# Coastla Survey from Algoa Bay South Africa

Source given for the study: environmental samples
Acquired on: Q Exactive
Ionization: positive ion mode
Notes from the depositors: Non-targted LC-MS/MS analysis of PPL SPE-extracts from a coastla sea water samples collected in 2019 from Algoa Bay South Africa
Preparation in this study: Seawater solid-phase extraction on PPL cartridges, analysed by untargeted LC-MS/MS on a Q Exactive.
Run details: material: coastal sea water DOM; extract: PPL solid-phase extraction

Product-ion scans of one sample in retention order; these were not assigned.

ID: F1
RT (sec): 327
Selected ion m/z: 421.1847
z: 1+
#MZ	abundance
109.065	28
123.080	26
161.096	27
339.159	35
357.171	43
375.184	27
385.164	38
403.136	28
403.177	61
421.189	100

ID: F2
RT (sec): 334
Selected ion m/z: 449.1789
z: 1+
#MZ	abundance
123.081	13
135.080	14
149.096	11
163.075	11
367.153	11
385.163	12
413.203	12
414.156	11
431.163	18
449.178	100

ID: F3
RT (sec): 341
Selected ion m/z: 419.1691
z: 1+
#MZ	abundance
135.081	13
337.180	13
355.153	18
355.191	14
373.161	14
383.144	15
383.192	13
401.154	29
401.208	16
419.168	100

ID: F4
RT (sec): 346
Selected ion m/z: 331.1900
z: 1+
#MZ	abundance
107.086	77
135.081	52
225.127	55
239.143	51
243.138	52
267.139	68
285.149	88
285.185	62
313.144	100
313.178	68

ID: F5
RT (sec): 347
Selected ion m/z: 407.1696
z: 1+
#MZ	abundance
119.086	32
283.133	33
325.143	35
343.154	45
361.164	41
371.144	37
371.189	35
389.154	72
389.197	51
407.167	100

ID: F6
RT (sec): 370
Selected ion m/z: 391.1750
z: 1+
#MZ	abundance
149.023	100
267.138	16
285.148	20
327.159	32
345.170	29
355.152	20
355.191	16
373.164	45
373.202	24
391.173	76

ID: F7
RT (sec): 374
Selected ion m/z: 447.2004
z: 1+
#MZ	abundance
107.086	36
119.086	29
123.081	29
161.096	28
173.096	30
365.175	32
383.185	35
411.176	37
429.189	52
447.205	100

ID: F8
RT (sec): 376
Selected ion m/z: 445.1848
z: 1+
#MZ	abundance
135.080	14
145.101	15
161.096	14
381.168	18
384.191	27
402.201	18
409.205	17
427.169	26
427.225	15
445.181	100

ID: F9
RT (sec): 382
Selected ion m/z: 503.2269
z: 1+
#MZ	abundance
119.086	32
133.101	29
145.101	37
149.096	29
159.081	30
159.117	34
161.096	29
175.076	28
485.215	42
503.234	100

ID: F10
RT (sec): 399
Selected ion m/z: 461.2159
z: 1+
#MZ	abundance
93.070	77
107.086	82
119.086	98
123.081	100
161.096	88
171.117	80
187.112	82
379.190	75
425.191	74
443.212	100

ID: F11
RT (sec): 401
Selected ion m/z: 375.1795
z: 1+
#MZ	abundance
83.050	19
269.154	21
283.170	18
297.148	18
311.164	31
329.175	31
339.159	22
357.170	53
357.206	20
375.178	100

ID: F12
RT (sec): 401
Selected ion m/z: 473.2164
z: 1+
#MZ	abundance
121.101	92
135.080	88
145.101	85
149.096	93
159.116	86
161.096	82
173.096	86
175.112	82
391.192	81
437.191	100

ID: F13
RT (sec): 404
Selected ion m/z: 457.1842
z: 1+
#MZ	abundance
93.070	76
119.086	85
123.081	63
133.101	57
135.081	57
147.117	55
161.096	60
393.167	58
439.161	66
439.220	100

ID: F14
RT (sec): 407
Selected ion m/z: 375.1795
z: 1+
#MZ	abundance
269.154	16
297.148	16
311.164	27
315.159	16
329.175	25
339.159	26
357.132	18
357.169	41
357.206	23
375.178	100

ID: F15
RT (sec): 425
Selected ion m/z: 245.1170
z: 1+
#MZ	abundance
143.086	27
145.101	21
157.101	25
171.117	100
175.112	31
189.127	28
199.112	65
217.122	45
227.107	46
245.114	73

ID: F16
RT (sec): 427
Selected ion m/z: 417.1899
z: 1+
#MZ	abundance
107.086	19
119.086	16
311.164	15
353.175	17
353.211	19
371.183	20
381.210	18
399.175	38
399.217	23
417.188	100

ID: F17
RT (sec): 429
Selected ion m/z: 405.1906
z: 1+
#MZ	abundance
121.101	28
135.081	21
159.080	27
159.117	20
173.096	22
341.175	39
369.205	21
387.173	36
387.224	30
405.188	100

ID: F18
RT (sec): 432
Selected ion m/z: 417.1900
#MZ	abundance
121.102	19
133.101	19
135.080	19
353.174	21
371.185	18
381.163	19
381.209	22
399.176	32
399.225	26
417.189	100

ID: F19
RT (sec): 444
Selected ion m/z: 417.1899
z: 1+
#MZ	abundance
107.086	18
109.102	17
121.101	16
133.102	18
353.173	21
353.209	16
371.182	16
399.173	29
399.222	29
417.186	100

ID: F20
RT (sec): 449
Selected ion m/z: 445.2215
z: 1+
#MZ	abundance
95.086	62
109.101	54
119.086	69
133.101	53
145.101	56
159.117	55
197.154	52
399.219	60
409.196	66
427.208	100

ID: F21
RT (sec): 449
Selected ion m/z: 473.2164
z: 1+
#MZ	abundance
95.086	65
107.086	74
109.065	63
109.101	63
119.086	76
145.101	83
159.116	67
189.091	69
455.189	69
455.253	100

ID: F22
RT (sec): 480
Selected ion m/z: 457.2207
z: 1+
#MZ	abundance
95.086	23
107.086	20
109.102	19
119.086	25
121.102	22
133.101	23
159.117	25
173.096	21
439.251	24
457.219	100

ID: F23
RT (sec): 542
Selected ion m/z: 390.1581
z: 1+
#MZ	abundance
249.079	5
267.090	6
293.070	12
305.142	9
311.080	16
323.152	8
349.132	23
367.143	100
373.202	3
385.153	23

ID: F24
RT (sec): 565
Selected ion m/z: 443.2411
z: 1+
#MZ	abundance
81.070	17
95.086	20
105.070	15
107.086	23
109.102	18
121.101	20
135.117	15
383.219	19
425.230	16
443.239	100

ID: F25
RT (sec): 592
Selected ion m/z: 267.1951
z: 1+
#MZ	abundance
109.102	14
121.101	12
123.044	12
137.096	14
147.117	14
153.091	12
155.070	29
179.107	13
211.133	100
267.194	63

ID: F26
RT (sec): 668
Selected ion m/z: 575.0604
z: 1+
#MZ	abundance
103.055	14
131.049	100
149.096	2
150.103	5
276.904	9
313.130	2
427.008	13
452.987	4
529.058	2
557.051	7

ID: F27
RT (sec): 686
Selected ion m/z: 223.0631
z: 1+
#MZ	abundance
91.058	5
107.085	5
121.101	5
149.023	5
149.096	7
163.111	8
164.081	5
207.031	7
209.012	15
223.063	100

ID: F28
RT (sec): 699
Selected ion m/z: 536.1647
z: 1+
#MZ	abundance
91.058	12
149.045	21
167.055	26
239.095	8
281.051	15
283.030	7
299.061	100
344.976	15
359.028	8
415.036	12

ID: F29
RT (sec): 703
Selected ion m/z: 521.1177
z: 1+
#MZ	abundance
91.058	8
149.045	6
167.056	9
223.064	66
225.043	64
227.022	13
281.050	17
283.030	8
299.061	100
418.992	6

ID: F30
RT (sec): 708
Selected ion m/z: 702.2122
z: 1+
#MZ	abundance
91.058	97
167.055	28
223.063	49
225.043	41
285.009	74
299.061	83
355.070	100
359.028	80
371.101	26
429.088	29
